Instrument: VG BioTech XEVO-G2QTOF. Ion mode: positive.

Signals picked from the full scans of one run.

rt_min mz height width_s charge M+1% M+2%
7.80 111.525 1.3e2 2 - - -
7.80 94.043 2.3e2 3 - - -
7.80 449.113 1.6e2 3 - - -
7.80 128.949 1.4e2 8 - - -
7.80 495.234 1.2e2 3 - - -
7.82 91.505 2.2e2 1 - - -
7.82 149.932 1.3e2 7 - - -
7.82 449.103 2.1e2 1 - - -
7.82 495.247 1.1e2 2 - - -
7.83 112.519 2.4e2 6 - - -
7.83 91.498 1.4e2 1 - - -
7.83 102.034 1.8e2 4 - - -
7.83 197.154 1.8e2 4 - - -
7.83 279.230 1.2e2 2 - - -
7.84 111.519 2.8e2 6 - - -
7.84 158.004 1.1e2 2 - - -
7.84 281.246 1.8e2 4 - - -
7.84 181.161 1.4e2 4 - - -
7.84 186.960 1.2e2 4 - - -
7.85 111.521 3.5e2 5 - - -
7.85 141.978 1.6e2 3 - - -
7.87 158.963 4.1e2 3 - - -
7.87 110.020 3.7e2 5 - - -
7.87 318.304 1.9e2 3 - - -
7.87 148.060 1.7e2 5 - - -
7.87 163.153 1.2e2 3 - - -
7.88 171.148 1.4e2 3 - - -
7.88 156.993 1.4e2 5 - - -
7.88 251.197 1.2e2 3 - - -
7.88 186.955 1.1e2 4 - - -
7.88 130.967 2.3e2 2 - - -
7.88 186.978 1.7e2 4 - - -
7.88 130.048 1.6e2 6 - - -
7.88 147.931 1.2e2 2 - - -
7.88 139.985 1.9e2 3 - - -
7.89 199.168 2.7e2 4 - - -
7.89 156.987 1.3e2 1 - - -
7.89 223.992 2.0e2 2 - - -
7.90 251.141 2.0e2 1 - - -
7.90 141.983 1.8e2 4 - - -
7.90 90.510 1.4e2 5 - - -
7.90 168.000 1.2e2 2 - - -
7.90 130.965 1.1e2 2 - - -
7.91 90.505 3.4e2 7 - - -
7.91 449.106 2.4e2 5 - - -
7.91 102.035 1.7e2 4 - - -
7.91 153.127 1.6e2 7 - - -
7.92 94.045 1.9e2 2 - - -
7.93 227.200 1.2e2 1 - - -
7.93 449.107 2.2e2 4 - - -
7.94 186.959 1.7e2 1 - - -
7.94 169.976 2.0e2 1 - - -
7.94 186.979 2.0e2 2 - - -
7.94 113.017 2.4e2 5 - - -
7.95 156.985 1.4e2 1 - - -
7.95 148.059 1.3e2 5 - - -
7.95 295.226 1.3e2 2 - - -
7.95 511.182 1.7e2 1 - - -
7.95 199.172 1.6e2 3 - - -
7.96 90.508 2.4e2 2 - - -
7.96 199.168 1.6e2 3 - - -
7.96 101.072 1.4e2 1 - - -
7.96 223.984 2.3e2 2 - - -
7.97 355.102 1.6e2 5 - - -
7.97 511.196 1.6e2 2 - - -
7.97 112.518 2.3e2 2 - - -
7.97 188.955 1.9e2 2 - - -
7.97 153.124 1.3e2 3 - - -
7.97 269.203 1.2e2 1 - - -
7.97 149.931 1.2e2 1 - - -
7.97 279.231 1.1e2 2 - - -
7.98 142.124 3.2e2 2 - - -
7.98 130.053 1.4e2 1 - - -
7.98 169.975 1.3e2 1 - - -
7.98 190.957 1.2e2 1 - - -
7.98 102.032 1.2e2 5 - - -
7.99 113.014 2.0e2 2 - - -
7.99 449.113 1.8e2 2 - - -
7.99 213.182 1.6e2 7 - - -
7.99 297.243 1.4e2 4 - - -
7.99 184.982 2.6e2 3 - - -
7.99 112.521 1.4e2 2 - - -
7.99 110.022 2.1e2 2 - - -
7.99 153.130 1.5e2 3 - - -
8.00 158.003 1.2e2 2 - - -
8.00 141.987 1.3e2 2 - - -
8.01 223.988 2.0e2 5 - - -
8.01 132.531 1.1e2 4 - - -
8.01 90.506 3.4e2 5 - - -
8.01 186.984 2.0e2 1 - - -
8.01 282.253 1.8e2 3 - - -
8.02 91.504 2.3e2 4 - - -
8.02 251.198 1.4e2 3 - - -
8.05 169.977 2.1e2 5 - - -
8.05 495.237 1.7e2 2 - - -
8.05 130.050 1.6e2 3 - - -
8.05 94.044 1.4e2 2 - - -
8.05 355.099 1.8e2 2 - - -
8.06 224.162 1.9e2 2 - - -
8.06 110.021 2.5e2 3 - - -
8.06 149.931 1.6e2 2 - - -
8.06 269.213 1.4e2 3 - - -
8.06 143.958 1.2e2 1 - - -
8.06 153.125 2.1e2 4 - - -
8.06 156.989 1.6e2 2 - - -
8.07 141.981 1.6e2 4 - - -
8.07 182.961 1.5e2 3 - - -
8.07 158.961 3.1e2 6 - - -
8.07 223.993 1.6e2 1 - - -
8.07 335.202 1.2e2 2 - - -
8.07 158.000 1.1e2 1 - - -
8.08 90.507 4.2e2 2 - - -
8.08 199.170 1.1e2 1 - - -
8.09 251.137 2.2e2 1 - - -
8.09 91.502 1.9e2 2 - - -
8.09 140.996 1.6e2 2 - - -
8.09 111.116 1.4e2 2 - - -
8.09 188.960 1.4e2 6 - - -
8.09 269.210 2.1e2 2 - - -
8.09 129.128 3.3e2 3 - - -
8.09 190.953 1.6e2 3 - - -
8.09 355.098 1.5e2 1 - - -
8.09 128.108 1.2e2 4 - - -
8.09 251.197 1.2e2 2 - - -
8.09 209.189 1.2e2 2 - - -
8.10 186.984 1.6e2 2 - - -
8.10 213.186 1.2e2 3 - - -
8.10 142.121 3.1e2 3 - - -
8.10 227.195 1.3e2 1 - - -
8.11 199.166 1.2e2 3 - - -
8.11 281.247 3.1e2 3 - - -
8.11 141.985 1.6e2 2 - - -
8.12 110.019 3.1e2 4 - - -
8.12 186.955 2.0e2 2 - - -
8.12 171.147 2.0e2 2 - - -
8.13 251.203 1.1e2 3 - - -
8.13 113.017 2.7e2 1 - - -
8.13 188.957 1.3e2 5 - - -
8.13 158.965 2.0e2 2 - - -
8.13 195.992 1.6e2 2 - - -
8.13 431.223 1.2e2 4 - - -
8.13 185.155 1.1e2 3 - - -
8.13 307.171 1.1e2 1 - - -
8.13 182.965 1.1e2 3 - - -
8.14 281.240 2.8e2 2 - - -
8.14 355.106 1.8e2 3 - - -
8.15 279.236 1.9e2 1 - - -
8.15 297.241 1.3e2 2 - - -
8.15 186.951 1.3e2 2 - - -
8.15 90.510 1.9e2 2 - - -
8.15 213.183 1.2e2 1 - - -
8.16 176.090 1.6e2 1 - - -
8.16 169.981 1.3e2 4 - - -
8.16 110.022 2.0e2 4 - - -
8.16 158.002 1.5e2 2 - - -
8.16 449.107 1.3e2 3 - - -
8.17 130.050 1.6e2 6 - - -
8.17 251.199 1.3e2 1 - - -
8.17 91.501 1.3e2 5 - - -
8.17 295.232 1.2e2 2 - - -
8.17 648.207 1.2e2 4 - - -
8.18 112.519 2.3e2 9 - - -
8.18 224.164 1.4e2 4 - - -
8.19 128.950 1.3e2 5 - - -
8.19 393.059 1.1e2 3 - - -
8.22 94.044 2.2e2 2 - - -
8.22 295.225 1.5e2 4 - - -
8.22 102.033 1.5e2 2 - - -
8.22 130.965 1.1e2 3 - - -
8.22 90.506 2.9e2 3 - - -
8.22 147.933 1.4e2 3 - - -
8.23 171.146 1.4e2 3 - - -
8.23 188.951 1.2e2 3 - - -
8.23 140.997 1.5e2 2 - - -
8.23 449.104 2.2e2 4 - - -
8.23 148.059 1.2e2 5 - - -
8.23 116.070 1.1e2 1 - - -
8.24 163.043 3.3e2 3 - - -
8.24 131.534 1.6e2 2 - - -
8.24 154.966 1.2e2 2 - - -
8.25 211.169 1.6e2 2 - - -
8.26 139.989 2.3e2 2 - - -
8.26 190.961 1.7e2 1 - - -
8.26 148.062 1.2e2 2 - - -
8.26 355.106 1.1e2 2 - - -
8.26 142.123 2.8e2 5 - - -
8.26 141.983 1.7e2 6 - - -
8.26 101.070 1.2e2 5 - - -
8.26 355.116 1.1e2 3 - - -
8.27 293.209 1.2e2 3 - - -
8.27 295.221 1.7e2 1 - - -
8.27 165.982 1.3e2 8 - - -
8.27 227.200 1.5e2 2 - - -
8.27 156.991 1.4e2 1 - - -
8.28 94.043 1.2e2 3 - - -
8.28 381.075 1.1e2 2 - - -
8.29 110.017 1.6e2 1 - - -
8.29 128.106 1.6e2 3 - - -
8.29 195.991 1.6e2 4 - - -
8.29 297.237 1.2e2 3 - - -
